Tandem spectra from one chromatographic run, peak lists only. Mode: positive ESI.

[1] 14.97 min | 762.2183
301.0601: 100, 299.0620: 81, 361.0273: 73, 300.0627: 60, 167.0554: 47, 360.0291: 33, 239.0952: 32, 359.0284: 32, 302.0604: 30, 417.0355: 30, 362.0273: 29, 241.0932: 28, 357.0685: 28, 363.0252: 24, 240.0964: 21, 418.0356: 20, 149.0449: 19, 225.0429: 18, 227.0409: 18, 169.0525: 18, 346.9744: 17, 419.0328: 16, 303.0586: 15, 226.0434: 13, 168.0561: 12, 91.0572: 12, 416.0367: 11, 356.0712: 10, 287.0080: 10, 345.9786: 10, 358.0693: 9, 355.0700: 9, 431.0873: 9, 415.0381: 8, 283.0500: 7, 347.9755: 6

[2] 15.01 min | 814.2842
147.0982: 100, 730.5810: 92, 161.1622: 70, 110.0753: 53, 92.9990: 48, 202.0777: 31

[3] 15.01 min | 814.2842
147.1010: 100, 147.1137: 84, 653.4044: 79, 690.1216: 72, 382.7952: 69, 129.8447: 50, 123.0593: 41, 202.0777: 19

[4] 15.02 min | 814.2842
147.1061: 100, 389.1414: 71, 147.0940: 69, 190.0228: 50, 99.9758: 47, 119.0859: 44, 99.9628: 43, 202.0777: 21

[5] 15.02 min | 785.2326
785.2352: 100, 147.1039: 15, 435.4073: 10, 147.1163: 8, 175.8567: 7, 117.1171: 5, 104.9125: 4, 202.0777: 3

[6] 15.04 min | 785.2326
147.0987: 100, 353.1873: 88, 748.3679: 88, 344.3127: 83, 651.4224: 80, 534.6019: 80, 373.9967: 79, 185.1431: 65, 202.0777: 23

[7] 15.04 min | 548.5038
419.3536: 100, 475.4167: 86, 167.0701: 19, 149.0599: 13, 475.4919: 6, 147.1075: 5, 147.0956: 4, 548.5061: 3

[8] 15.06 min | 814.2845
147.1020: 100, 334.0042: 86, 424.3593: 75, 147.1152: 65, 115.0155: 53, 134.9703: 50, 108.1445: 41, 101.1353: 39, 90.1128: 37, 202.0777: 21

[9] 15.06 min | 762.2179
577.5203: 100, 299.0612: 74, 361.0270: 63, 167.0552: 52, 147.1056: 48, 300.0629: 45, 359.0318: 41, 301.0596: 39, 417.0392: 37, 241.0930: 32, 147.0922: 30, 240.0987: 26, 292.9629: 24, 412.5063: 24, 145.0980: 17, 202.0777: 7

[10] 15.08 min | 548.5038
419.3536: 100, 475.4158: 88, 167.0701: 15, 149.0594: 11, 419.4179: 4, 147.0940: 4, 147.1075: 4, 282.1526: 3

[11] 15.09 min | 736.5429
736.5436: 100, 590.0402: 8, 147.1069: 8, 312.8565: 7, 294.1340: 6, 213.8563: 6, 147.1196: 6, 173.1782: 5, 202.0777: 2

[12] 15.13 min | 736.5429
736.5435: 100, 147.1067: 7, 147.0937: 5, 207.8507: 5, 125.9041: 4, 118.9257: 3, 91.9771: 3, 202.0777: 2

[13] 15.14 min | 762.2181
577.5201: 100, 762.2206: 34, 576.5152: 21, 690.4818: 16, 386.8833: 16, 513.8217: 15, 544.1782: 15, 122.0746: 9, 89.9177: 6, 202.0777: 5

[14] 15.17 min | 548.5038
419.3533: 100, 475.4157: 80, 167.0701: 18, 149.0598: 10, 147.1075: 5, 548.5004: 4, 93.0519: 3, 147.1204: 3

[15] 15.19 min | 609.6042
327.3377: 100, 299.3058: 99, 282.2798: 92, 310.3113: 90, 281.2950: 69, 309.3275: 58, 565.5696: 54, 355.0678: 33, 147.1048: 25, 539.7234: 20, 79.0115: 18, 202.0777: 7

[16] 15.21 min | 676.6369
676.6436: 100, 547.8985: 68, 147.0981: 61, 548.7057: 45, 587.6838: 44, 101.0619: 42, 202.0777: 14

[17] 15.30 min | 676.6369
147.1069: 100, 147.0941: 72, 553.3341: 65, 91.8844: 64, 375.2106: 63, 632.5143: 61, 116.9983: 58, 126.8655: 52, 202.0777: 23

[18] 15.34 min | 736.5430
736.5441: 100, 147.1080: 13, 147.0956: 10, 680.2453: 9, 619.1874: 7, 290.2676: 6, 523.8231: 6, 161.1868: 5, 104.8980: 4, 202.0777: 2

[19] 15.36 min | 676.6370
334.6969: 100, 147.1089: 96, 495.0691: 85, 676.6462: 85, 265.0666: 65, 314.1793: 63, 202.0777: 20

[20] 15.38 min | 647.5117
647.5040: 100, 441.2917: 11, 591.3945: 4, 147.1006: 4, 395.2305: 4, 147.1141: 3, 505.3705: 3, 107.9041: 3, 202.0777: 1

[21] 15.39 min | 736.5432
147.1089: 100, 553.0731: 66, 147.1591: 50, 207.8870: 50, 202.0777: 17

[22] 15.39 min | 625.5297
147.1043: 100, 625.5364: 91, 119.8830: 87, 243.2051: 83, 373.3237: 79, 139.0382: 71, 202.0777: 22

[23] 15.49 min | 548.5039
419.3533: 100, 475.4161: 81, 167.0703: 17, 149.0596: 12, 147.0875: 5, 147.1004: 5, 147.1132: 5, 432.6967: 5

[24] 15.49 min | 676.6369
657.3973: 100, 670.9926: 98, 530.6071: 97, 306.1974: 94, 316.2042: 88, 472.1914: 86, 611.9824: 85, 96.9044: 83, 120.8540: 80, 202.0777: 29

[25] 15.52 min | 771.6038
239.0951: 100, 369.1224: 88, 295.1040: 82, 728.5732: 57, 197.0812: 33, 147.1024: 28, 370.1259: 24, 147.1147: 21, 221.0848: 20, 421.3541: 20, 124.1246: 15, 98.9736: 14, 111.1067: 12, 100.0951: 12, 102.0734: 11, 87.0545: 9, 202.0777: 6

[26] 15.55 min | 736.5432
551.3348: 100, 277.2039: 70, 147.0931: 62, 147.1054: 59, 234.2731: 52, 202.0777: 17

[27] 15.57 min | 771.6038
369.1245: 100, 295.1045: 83, 239.0953: 68, 147.1101: 48, 147.0982: 47, 290.8564: 30, 286.1806: 29, 412.8480: 28, 167.8385: 23, 100.1038: 19, 119.0531: 19, 97.9770: 18, 202.0777: 9

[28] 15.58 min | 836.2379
357.0689: 100, 301.0602: 64, 299.0623: 58, 356.0713: 54, 355.0707: 53, 239.0951: 50, 358.0692: 38, 300.0632: 35, 361.0274: 34, 167.0552: 32, 241.0925: 28, 240.0952: 26, 287.0078: 24, 285.0107: 21, 302.0608: 19, 359.0674: 19, 225.0431: 19, 286.0101: 19, 360.0294: 18, 417.0359: 16, 359.0275: 14, 362.0275: 13, 226.0429: 12, 149.0444: 12, 91.0570: 11, 227.0408: 11, 420.9944: 10, 168.0565: 10, 418.0352: 10, 363.0247: 9, 303.0594: 9, 416.0371: 9, 346.9752: 9, 169.0525: 8, 221.0848: 8, 345.9785: 7

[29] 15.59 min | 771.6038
239.0955: 100, 369.1226: 93, 295.1036: 81, 147.1080: 34, 664.5271: 32, 666.5235: 30, 147.0958: 24, 515.8098: 24, 521.2719: 24, 354.8816: 23, 131.1449: 18, 172.0976: 17, 100.8944: 13, 202.0777: 7

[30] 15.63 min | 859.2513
147.1016: 100, 586.9941: 60, 147.1138: 59, 620.1293: 55, 103.1434: 28, 202.0777: 15

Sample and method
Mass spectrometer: Orbitrap ID-X
Study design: Lipidomics of the yeast Komagataella phaffii by reverse-phase LC-MS/MS and MSn on an Orbitrap ID-X. The data set serves lipid annotation using MS3 fragmentation; no experimental groups are compared.
Method: reverse phase, positive mode, MS/MS without DDA, Orbitrap ID-X
Run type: pooled QC
Data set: Komagataella phaffii lipids RP IDX
